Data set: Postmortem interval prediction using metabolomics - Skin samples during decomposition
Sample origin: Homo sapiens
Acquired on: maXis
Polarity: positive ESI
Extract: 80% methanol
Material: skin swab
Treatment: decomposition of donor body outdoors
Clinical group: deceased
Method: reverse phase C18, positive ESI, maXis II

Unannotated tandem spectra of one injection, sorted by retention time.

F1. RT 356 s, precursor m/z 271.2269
271.231 / 999, 253.220 / 210, 235.204 / 207, 129.057 / 126, 99.081 / 105, 194.169 / 71, 139.109 / 69, 213.067 / 67, 254.209 / 66, 93.074 / 65, 227.121 / 60, 127.148 / 58, 225.232 / 58, 247.094 / 55, 97.062 / 54, 236.224 / 53, 147.072 / 48, 228.967 / 44, 227.018 / 40, 251.965 / 34, 151.144 / 33, 172.128 / 23

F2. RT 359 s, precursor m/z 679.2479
365.134 / 999, 337.104 / 961, 366.139 / 199, 338.105 / 180, 363.222 / 47, 335.224 / 44, 339.106 / 31, 677.414 / 27, 677.344 / 23

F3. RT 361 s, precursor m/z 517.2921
517.293 / 999, 515.350 / 108, 377.140 / 94, 231.119 / 50, 499.317 / 42, 313.159 / 41, 261.119 / 40, 497.341 / 39, 445.237 / 38, 463.324 / 37, 515.251 / 36, 249.145 / 35, 233.100 / 34, 299.170 / 33, 313.105 / 33, 361.175 / 33, 515.291 / 32, 171.105 / 30, 191.087 / 30, 245.124 / 30, 307.239 / 30, 305.204 / 29

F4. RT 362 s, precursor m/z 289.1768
289.178 / 999, 115.073 / 208, 208.214 / 201, 107.072 / 198, 177.164 / 198, 202.127 / 160, 235.222 / 156, 236.215 / 156, 256.217 / 153, 191.161 / 146, 271.219 / 142, 165.092 / 128, 173.090 / 121, 227.201 / 121, 189.121 / 111, 233.091 / 97, 215.020 / 42

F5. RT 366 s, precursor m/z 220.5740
163.071 / 999, 105.034 / 806, 203.184 / 275, 217.071 / 268, 147.976 / 240, 95.019 / 193, 197.009 / 165, 215.017 / 165

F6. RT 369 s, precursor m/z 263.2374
263.234 / 999, 245.230 / 575, 246.232 / 253, 109.090 / 164, 179.142 / 152, 135.126 / 149, 179.178 / 147, 152.156 / 142, 166.166 / 140, 209.152 / 140, 245.178 / 132, 193.118 / 123, 165.099 / 120, 177.141 / 113, 127.111 / 111, 246.197 / 99, 259.121 / 96, 121.094 / 94, 214.992 / 94, 261.116 / 75, 175.112 / 70, 123.121 / 51

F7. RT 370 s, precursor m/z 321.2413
321.239 / 999, 111.118 / 118, 192.183 / 46, 303.201 / 45, 234.118 / 44, 319.219 / 43, 125.093 / 40, 151.117 / 39, 137.139 / 36, 313.848 / 32, 315.105 / 32, 105.034 / 31, 157.081 / 30, 304.241 / 29, 281.251 / 28, 263.234 / 27, 303.242 / 27, 250.953 / 21, 143.007 / 20, 279.105 / 20, 195.062 / 19, 221.111 / 19

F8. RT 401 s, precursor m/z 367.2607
227.105 / 999, 367.264 / 657, 365.135 / 479, 145.121 / 217, 163.130 / 129, 228.110 / 125, 325.189 / 74, 89.060 / 73, 171.045 / 71, 209.097 / 67, 101.094 / 55, 89.043 / 52, 145.058 / 50, 139.047 / 47, 107.070 / 45, 135.091 / 43, 133.083 / 42, 108.974 / 41, 261.260 / 40, 239.148 / 40, 85.105 / 39, 323.267 / 39

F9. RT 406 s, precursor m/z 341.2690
341.269 / 999, 163.074 / 352, 298.274 / 182, 280.266 / 180, 111.038 / 66, 263.244 / 63, 105.032 / 56, 339.114 / 55, 129.056 / 50, 176.119 / 45, 281.262 / 45, 89.064 / 44, 163.027 / 44, 298.226 / 43, 101.060 / 40, 177.107 / 39, 130.051 / 38, 151.138 / 37, 277.089 / 36, 197.057 / 35, 123.119 / 33, 283.167 / 33

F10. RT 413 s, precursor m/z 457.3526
457.349 / 999, 455.349 / 277, 207.177 / 83, 455.303 / 75, 229.156 / 52, 233.155 / 42, 247.166 / 31, 189.163 / 28, 243.176 / 23, 437.335 / 22, 208.188 / 21, 147.114 / 19, 439.321 / 19, 421.349 / 17, 133.104 / 16, 190.121 / 16, 127.142 / 16, 197.125 / 16, 123.109 / 15, 438.368 / 15, 102.050 / 15, 213.143 / 15

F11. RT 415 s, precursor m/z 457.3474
457.349 / 999, 455.353 / 142, 247.171 / 38, 229.140 / 34, 207.174 / 31, 107.086 / 29, 438.331 / 25, 173.086 / 25, 221.035 / 20, 159.118 / 19, 208.174 / 19, 421.307 / 19, 437.324 / 19, 167.090 / 16, 419.345 / 16, 180.105 / 16, 271.088 / 16, 439.330 / 16, 215.141 / 15, 377.309 / 15, 192.179 / 15, 269.157 / 15

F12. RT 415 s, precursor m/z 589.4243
589.422 / 999, 587.387 / 38, 409.349 / 33, 337.111 / 28, 573.397 / 24, 587.292 / 22, 587.326 / 21, 311.242 / 21, 401.304 / 20, 389.286 / 19, 142.095 / 18, 407.198 / 18, 338.108 / 17, 429.378 / 16, 105.040 / 16, 107.073 / 15, 264.333 / 15, 410.357 / 15, 531.391 / 15, 102.126 / 15, 107.048 / 15, 183.064 / 15

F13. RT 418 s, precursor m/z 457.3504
457.348 / 999, 229.218 / 90, 211.208 / 65, 230.210 / 47, 95.089 / 34, 441.333 / 33, 189.163 / 33, 455.326 / 29, 340.282 / 27, 125.062 / 26, 455.279 / 22, 247.224 / 22, 211.043 / 21, 231.177 / 20, 83.087 / 20, 127.140 / 19, 285.213 / 18, 123.105 / 18, 437.365 / 18, 423.339 / 17, 437.340 / 17, 175.087 / 16

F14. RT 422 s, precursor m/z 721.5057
721.511 / 999, 719.429 / 118, 719.475 / 85, 718.558 / 67, 366.137 / 56, 175.106 / 53, 201.108 / 51, 301.178 / 48, 173.104 / 47, 406.303 / 44, 365.121 / 43, 437.271 / 43, 334.280 / 41, 403.261 / 41, 431.270 / 41, 260.170 / 40, 283.169 / 39, 409.346 / 39, 368.150 / 37, 207.128 / 36, 355.297 / 36, 389.175 / 36

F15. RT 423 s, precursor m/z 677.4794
365.135 / 999, 677.476 / 636, 337.103 / 433, 366.136 / 118, 675.423 / 65, 338.111 / 37, 381.210 / 36, 183.092 / 33, 335.239 / 27, 367.135 / 26, 325.201 / 24, 361.277 / 22, 418.234 / 22

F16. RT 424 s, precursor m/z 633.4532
633.452 / 999, 631.424 / 87, 631.387 / 67, 337.127 / 59, 338.116 / 53, 337.114 / 47, 395.275 / 37, 630.428 / 35, 613.389 / 29, 307.193 / 27, 425.322 / 26, 622.825 / 26, 89.058 / 26, 297.219 / 24, 257.071 / 24, 263.103 / 24, 617.450 / 24, 95.093 / 23, 319.109 / 23, 418.139 / 23, 612.431 / 23, 251.056 / 21

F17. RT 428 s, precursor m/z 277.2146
277.212 / 999, 107.087 / 49, 242.193 / 49, 209.158 / 42, 233.139 / 36

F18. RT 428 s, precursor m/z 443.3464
443.347 / 999, 441.323 / 137, 425.352 / 57, 427.311 / 53, 241.132 / 52, 110.111 / 49, 275.177 / 48, 397.317 / 48, 233.069 / 42, 287.200 / 42, 231.132 / 40, 169.091 / 38, 402.379 / 35, 81.073 / 34, 119.091 / 33, 189.129 / 33, 237.207 / 32, 255.219 / 32, 189.092 / 31, 407.346 / 31, 167.114 / 30, 175.071 / 30

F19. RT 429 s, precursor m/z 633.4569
633.455 / 999, 631.417 / 132, 337.108 / 120, 631.357 / 91, 338.099 / 58, 201.143 / 40, 171.142 / 39, 371.297 / 36, 205.091 / 34, 221.122 / 33, 282.194 / 33, 630.469 / 32, 283.198 / 31, 209.101 / 30, 630.430 / 30, 215.129 / 30, 226.247 / 30, 359.302 / 29, 419.320 / 29, 227.134 / 28, 261.122 / 28, 127.082 / 28

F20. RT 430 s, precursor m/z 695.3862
695.393 / 999, 693.390 / 203, 365.136 / 121, 353.268 / 116, 692.471 / 104, 338.106 / 100, 337.088 / 88, 213.112 / 76, 297.249 / 75, 509.332 / 69, 304.275 / 67, 507.305 / 66, 201.117 / 65, 629.337 / 64, 678.428 / 64, 384.317 / 62, 381.223 / 61, 527.731 / 61, 366.137 / 60, 678.480 / 60, 691.517 / 60, 642.492 / 57

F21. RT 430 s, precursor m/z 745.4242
745.422 / 999, 541.298 / 137, 447.278 / 88, 369.305 / 71, 542.286 / 66, 365.130 / 63, 201.153 / 57, 523.273 / 52, 743.527 / 52, 523.235 / 49, 101.059 / 48, 441.278 / 47, 605.236 / 41, 177.111 / 41, 175.137 / 40, 233.090 / 40, 235.160 / 40, 505.291 / 39, 606.175 / 38, 437.215 / 38, 729.531 / 37, 451.198 / 37

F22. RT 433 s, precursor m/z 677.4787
677.480 / 999, 365.133 / 384, 337.105 / 160, 366.139 / 64, 338.111 / 39, 675.430 / 28, 360.225 / 20, 365.031 / 18, 233.072 / 17, 111.045 / 16, 299.146 / 15, 195.102 / 15, 467.200 / 14, 529.323 / 14, 227.134 / 13, 337.045 / 13, 287.152 / 13, 448.192 / 13, 675.528 / 12, 485.359 / 12, 504.320 / 12, 151.113 / 12

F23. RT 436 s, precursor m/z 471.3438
191.176 / 999, 412.334 / 566, 411.316 / 504, 469.330 / 498, 227.123 / 473, 233.074 / 450, 189.106 / 439, 177.171 / 405, 161.130 / 388, 273.152 / 357, 221.158 / 326, 327.288 / 316, 135.117 / 302, 221.146 / 295, 455.326 / 281, 163.148 / 261, 297.235 / 247, 425.399 / 247, 245.141 / 244, 409.233 / 240, 245.125 / 230, 257.219 / 230

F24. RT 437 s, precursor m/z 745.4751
201.112 / 999, 401.218 / 709, 673.420 / 649, 129.055 / 416, 255.195 / 415, 327.257 / 408, 529.242 / 346, 273.204 / 340, 329.162 / 312, 529.268 / 302, 601.322 / 260, 183.103 / 256, 328.258 / 241, 111.047 / 230, 674.396 / 215, 527.338 / 206, 227.128 / 185, 401.121 / 178, 545.358 / 178, 473.288 / 174, 255.153 / 165, 327.211 / 156

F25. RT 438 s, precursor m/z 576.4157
337.107 / 999, 365.139 / 915, 576.418 / 884, 129.058 / 694, 559.379 / 626, 415.211 / 614, 541.362 / 508, 261.115 / 471, 327.238 / 461, 111.044 / 439, 487.326 / 434, 560.375 / 429, 574.440 / 390, 415.245 / 356, 473.322 / 334, 573.404 / 302, 227.127 / 297, 341.265 / 263, 327.155 / 253, 262.121 / 250, 215.129 / 236, 338.093 / 236

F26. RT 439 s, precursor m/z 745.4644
201.114 / 999, 401.216 / 679, 673.425 / 371, 255.195 / 368, 327.254 / 348, 529.254 / 332, 273.207 / 264, 183.106 / 235, 129.057 / 224, 402.218 / 181, 601.319 / 176, 337.097 / 167, 473.314 / 165, 674.417 / 157, 330.159 / 145, 743.473 / 139, 545.341 / 128, 329.160 / 123, 530.250 / 114, 184.118 / 110, 530.286 / 104, 328.254 / 103

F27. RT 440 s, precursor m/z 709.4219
365.141 / 999, 707.494 / 383, 707.440 / 316, 366.125 / 202, 337.112 / 199, 366.153 / 159, 367.152 / 120, 365.049 / 104, 285.107 / 99, 322.225 / 77, 457.257 / 77, 695.558 / 72, 235.171 / 65, 282.094 / 65, 337.082 / 65, 338.114 / 65, 663.419 / 64, 693.462 / 64, 233.080 / 63, 149.056 / 62, 297.246 / 62, 368.210 / 62

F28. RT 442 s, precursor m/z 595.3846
595.379 / 999, 593.378 / 156, 412.359 / 50, 338.113 / 41, 592.425 / 35, 293.143 / 33, 455.215 / 30, 413.368 / 28, 281.233 / 26, 309.264 / 24, 437.261 / 24, 451.299 / 24, 200.121 / 22, 223.104 / 21, 327.191 / 21, 343.224 / 21, 380.224 / 21, 391.235 / 21, 327.278 / 21, 139.081 / 20, 308.072 / 20, 174.984 / 20

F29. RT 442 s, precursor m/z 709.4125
709.415 / 999, 365.136 / 411, 707.491 / 161, 366.130 / 67, 337.100 / 63, 707.432 / 62, 369.300 / 55, 689.441 / 49, 438.187 / 36, 383.147 / 33, 345.949 / 33, 365.244 / 33, 369.156 / 31, 367.258 / 31, 263.110 / 30, 584.292 / 30, 307.193 / 30, 370.305 / 29, 122.093 / 26, 369.243 / 26, 395.199 / 26, 549.432 / 26

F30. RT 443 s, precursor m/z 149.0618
149.061 / 999, 105.030 / 386, 105.066 / 149

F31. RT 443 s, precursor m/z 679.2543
365.134 / 999, 337.104 / 619, 366.139 / 203, 367.139 / 120, 677.488 / 109, 677.443 / 83, 338.122 / 76, 339.193 / 52, 365.029 / 51, 124.959 / 51, 677.202 / 46, 677.282 / 44, 171.070 / 43, 365.019 / 43, 117.092 / 40, 281.135 / 40, 336.997 / 39, 337.937 / 39, 233.070 / 38, 108.087 / 36, 208.096 / 36, 677.547 / 36

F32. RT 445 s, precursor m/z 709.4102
365.133 / 999, 366.146 / 351, 707.446 / 192, 707.504 / 159, 317.210 / 129, 252.049 / 122, 319.195 / 86, 546.474 / 84, 367.137 / 83, 366.055 / 77, 251.034 / 73, 337.119 / 71, 131.089 / 69, 321.249 / 67, 546.068 / 66, 437.177 / 65, 337.106 / 61, 167.142 / 60, 257.200 / 60, 439.285 / 60, 393.281 / 59, 243.100 / 58

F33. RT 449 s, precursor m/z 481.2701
481.270 / 999, 341.110 / 584, 342.116 / 104, 185.117 / 72, 479.259 / 48, 479.418 / 37, 186.120 / 36, 133.095 / 31, 479.331 / 31, 343.125 / 31, 341.000 / 30, 251.037 / 28, 349.130 / 28, 461.308 / 27, 479.084 / 27, 191.007 / 26, 219.131 / 26, 198.005 / 25, 443.286 / 25, 478.365 / 23, 349.097 / 23, 463.373 / 22

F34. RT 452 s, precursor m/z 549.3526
549.350 / 999, 409.194 / 257, 265.083 / 184, 337.111 / 119, 185.121 / 103, 405.233 / 60, 410.194 / 51, 247.065 / 42, 266.073 / 39, 481.271 / 32, 389.220 / 30, 239.157 / 29, 174.146 / 27, 146.970 / 26, 149.061 / 26, 266.037 / 26, 410.076 / 22, 338.109 / 22, 185.090 / 21, 375.306 / 21, 209.120 / 21, 237.101 / 20

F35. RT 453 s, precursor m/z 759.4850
415.233 / 999, 201.112 / 937, 341.270 / 789, 615.338 / 692, 688.443 / 512, 327.256 / 451, 129.055 / 428, 541.374 / 392, 215.125 / 388, 687.437 / 385, 543.285 / 366, 759.490 / 359, 416.239 / 344, 287.191 / 323, 401.216 / 310, 255.199 / 306, 183.103 / 272, 365.140 / 234, 616.341 / 217, 542.375 / 200, 559.378 / 198, 473.307 / 186

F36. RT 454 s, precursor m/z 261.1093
261.112 / 999, 261.062 / 115, 261.003 / 49, 261.029 / 43

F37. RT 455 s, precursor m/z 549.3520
549.351 / 999, 265.080 / 140, 409.194 / 119, 185.116 / 62, 337.107 / 46, 547.384 / 46, 405.237 / 33, 247.075 / 26, 191.006 / 23, 461.295 / 21, 547.223 / 20, 410.188 / 20, 185.090 / 19, 338.106 / 16, 321.153 / 15, 533.403 / 13, 186.108 / 11, 338.071 / 11, 546.346 / 10, 233.157 / 9, 441.314 / 9, 489.329 / 9

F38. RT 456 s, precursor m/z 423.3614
423.356 / 999, 405.350 / 690, 231.221 / 431, 421.296 / 390, 161.138 / 354, 406.361 / 343, 245.229 / 328, 189.164 / 302, 95.089 / 274, 123.121 / 263, 203.180 / 240, 121.106 / 222, 201.138 / 218, 180.999 / 216, 205.194 / 205, 194.110 / 203, 279.228 / 203, 111.130 / 201, 375.317 / 201, 421.356 / 194, 407.321 / 190, 93.062 / 183

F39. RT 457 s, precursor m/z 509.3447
509.343 / 999, 507.362 / 150, 507.326 / 145, 453.333 / 67, 197.073 / 61, 506.337 / 52, 191.175 / 41, 239.224 / 37, 469.326 / 37, 125.101 / 36, 211.117 / 34, 371.217 / 34, 471.338 / 34, 253.097 / 33, 467.348 / 32, 127.081 / 27, 137.133 / 27, 209.090 / 27, 307.179 / 27, 507.449 / 26, 393.313 / 25, 253.128 / 24

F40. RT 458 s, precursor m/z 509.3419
509.337 / 999, 507.353 / 147, 465.329 / 79, 507.269 / 78, 263.160 / 62, 233.081 / 59, 113.127 / 56, 469.331 / 56, 243.972 / 55, 361.754 / 55, 191.122 / 54, 294.196 / 53, 125.056 / 50, 507.235 / 47, 371.275 / 46, 337.114 / 44, 324.264 / 43, 507.437 / 43, 365.239 / 41, 189.165 / 40, 491.374 / 40, 465.233 / 39

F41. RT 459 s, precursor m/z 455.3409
455.337 / 999, 437.338 / 263, 453.316 / 137, 413.189 / 132, 109.098 / 86, 414.188 / 80, 435.389 / 73, 311.297 / 66, 187.141 / 66, 199.152 / 63, 438.306 / 56, 187.084 / 55, 261.020 / 55, 299.201 / 55, 440.330 / 54, 243.155 / 53, 93.069 / 53, 119.086 / 53, 183.114 / 53, 270.849 / 53, 419.292 / 53, 281.187 / 52

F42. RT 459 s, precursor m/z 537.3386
535.341 / 999, 537.338 / 671, 254.117 / 394, 534.377 / 320, 495.352 / 297, 494.299 / 265, 107.089 / 258, 303.013 / 258, 493.260 / 238, 495.311 / 238, 275.268 / 226, 208.144 / 222, 535.400 / 219, 225.107 / 215, 167.103 / 207, 219.203 / 207, 338.103 / 207, 355.074 / 207, 372.089 / 207, 210.125 / 203, 310.280 / 203, 260.178 / 199

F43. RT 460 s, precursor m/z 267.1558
267.155 / 999, 251.231 / 125, 155.031 / 105, 230.195 / 89, 231.193 / 69

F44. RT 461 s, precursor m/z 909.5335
909.522 / 999, 783.375 / 112, 906.539 / 89, 907.649 / 88, 907.542 / 81, 365.133 / 78, 427.364 / 67, 470.341 / 62, 443.297 / 61, 234.119 / 60, 633.430 / 54, 237.200 / 54, 465.316 / 53, 519.342 / 52, 227.127 / 49, 189.049 / 48, 303.223 / 45, 567.348 / 45, 906.490 / 45, 709.378 / 43, 374.171 / 42, 907.491 / 42

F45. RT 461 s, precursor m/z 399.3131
357.254 / 999, 239.237 / 898, 397.286 / 682, 381.314 / 571, 143.070 / 514, 381.288 / 498, 125.065 / 448, 125.043 / 406, 358.255 / 282, 175.110 / 273, 120.094 / 251, 397.361 / 251, 90.058 / 229, 358.238 / 225, 211.205 / 222, 97.068 / 213, 217.059 / 213, 144.079 / 206, 162.139 / 203, 126.067 / 194, 167.139 / 187, 223.155 / 178

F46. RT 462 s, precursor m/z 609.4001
609.393 / 999, 606.418 / 69, 607.385 / 60, 365.132 / 43, 121.100 / 37, 338.111 / 35, 417.277 / 33, 109.106 / 32, 310.272 / 30, 567.364 / 30, 328.228 / 30, 606.378 / 29, 108.090 / 28, 255.123 / 28, 285.227 / 28, 114.104 / 27, 227.118 / 27, 297.240 / 27, 309.267 / 27, 327.232 / 27, 433.269 / 27, 95.052 / 26

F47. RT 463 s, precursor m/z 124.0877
124.090 / 999, 123.968 / 206

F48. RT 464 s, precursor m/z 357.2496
357.251 / 999, 355.281 / 776, 99.074 / 145, 277.212 / 139, 95.090 / 129, 338.260 / 113, 231.109 / 102, 355.209 / 96, 319.307 / 94, 105.072 / 92, 177.144 / 92, 211.204 / 84, 255.204 / 84, 261.158 / 84, 310.200 / 84, 339.271 / 84, 245.107 / 78, 297.251 / 78, 340.843 / 78, 217.197 / 72, 312.318 / 72, 337.309 / 72

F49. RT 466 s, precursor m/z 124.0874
124.088 / 999, 123.091 / 125, 124.053 / 109

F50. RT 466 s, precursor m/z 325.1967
325.200 / 999, 284.293 / 362, 265.254 / 225, 283.267 / 191, 139.111 / 138, 195.181 / 137, 196.187 / 97, 137.130 / 76, 154.137 / 69, 247.214 / 66, 283.228 / 65, 187.144 / 62, 97.038 / 59, 149.108 / 59, 163.152 / 56, 149.130 / 55, 248.254 / 55, 249.252 / 55, 309.311 / 55, 122.104 / 54, 125.129 / 49, 181.117 / 43

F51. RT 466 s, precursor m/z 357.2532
355.283 / 999, 357.253 / 914, 355.208 / 308, 127.116 / 219, 175.148 / 175, 313.196 / 171, 355.080 / 168, 263.077 / 164, 269.258 / 164, 337.109 / 161, 246.113 / 157, 270.266 / 140, 240.198 / 127, 301.190 / 110, 332.262 / 110, 355.175 / 99, 277.204 / 96, 287.172 / 92, 185.129 / 79, 85.097 / 44

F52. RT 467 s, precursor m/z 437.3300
311.268 / 999, 235.176 / 547, 435.282 / 485, 417.330 / 419, 215.133 / 408, 269.241 / 385, 435.339 / 385, 316.241 / 374, 231.185 / 357, 128.081 / 352, 151.155 / 340, 178.162 / 329, 313.265 / 318, 165.132 / 313, 285.166 / 313, 280.243 / 307, 167.097 / 301, 221.143 / 285, 419.260 / 268, 247.173 / 257, 312.263 / 257, 378.070 / 257

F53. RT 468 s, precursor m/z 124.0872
124.087 / 999, 123.083 / 115

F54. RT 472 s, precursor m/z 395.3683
241.191 / 999, 95.041 / 514, 119.086 / 457, 185.138 / 402, 145.100 / 374, 163.151 / 338, 287.270 / 327, 201.164 / 324, 95.088 / 316, 283.239 / 313, 377.321 / 309, 393.282 / 298, 159.113 / 291, 83.090 / 259, 173.132 / 252, 234.084 / 252, 242.203 / 252, 337.106 / 244, 105.074 / 237, 125.122 / 237, 175.149 / 237, 214.170 / 237

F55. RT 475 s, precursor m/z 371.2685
371.264 / 999, 369.298 / 292, 369.341 / 246, 337.308 / 201, 245.106 / 199, 334.322 / 164, 207.133 / 143, 167.183 / 140, 351.228 / 138, 245.088 / 136, 251.231 / 136, 235.241 / 126, 369.258 / 122, 147.118 / 119, 351.288 / 115, 324.314 / 108, 165.160 / 103, 231.120 / 103, 369.235 / 98, 189.179 / 94, 312.302 / 87, 233.104 / 40

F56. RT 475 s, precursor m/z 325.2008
325.201 / 999, 177.170 / 178, 233.233 / 111, 97.092 / 107, 173.093 / 107, 191.108 / 98, 205.189 / 98, 84.087 / 95, 202.170 / 93, 223.189 / 91, 291.230 / 91, 141.161 / 82, 287.232 / 80, 149.136 / 53, 263.239 / 53, 323.253 / 51

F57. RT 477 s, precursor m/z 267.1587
267.156 / 999, 148.091 / 60, 206.030 / 59, 197.208 / 52, 233.191 / 51, 249.123 / 49, 127.134 / 40

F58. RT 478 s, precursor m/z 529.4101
250.162 / 999, 527.298 / 985, 527.398 / 960, 189.159 / 867, 512.402 / 841, 163.163 / 828, 357.208 / 762, 356.330 / 736, 157.090 / 723, 152.120 / 709, 162.137 / 709, 173.135 / 670, 330.260 / 670, 348.312 / 670, 253.150 / 657, 419.130 / 657, 305.177 / 644, 397.022 / 644, 467.362 / 644, 501.141 / 644, 309.247 / 631, 393.293 / 631

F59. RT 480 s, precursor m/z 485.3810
485.384 / 999, 215.127 / 390, 139.106 / 336, 147.068 / 300, 125.063 / 277, 483.319 / 277, 143.073 / 265, 241.184 / 261, 465.410 / 246, 282.186 / 242, 327.252 / 242, 443.310 / 242, 470.225 / 238, 483.338 / 238, 468.335 / 219, 227.115 / 215, 469.351 / 215, 181.124 / 207, 219.101 / 207, 341.268 / 207, 134.892 / 203, 192.075 / 203

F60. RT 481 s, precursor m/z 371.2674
371.270 / 999, 231.117 / 107, 189.113 / 75, 111.114 / 70, 231.096 / 46, 274.726 / 45, 247.205 / 32, 343.903 / 25, 270.338 / 20
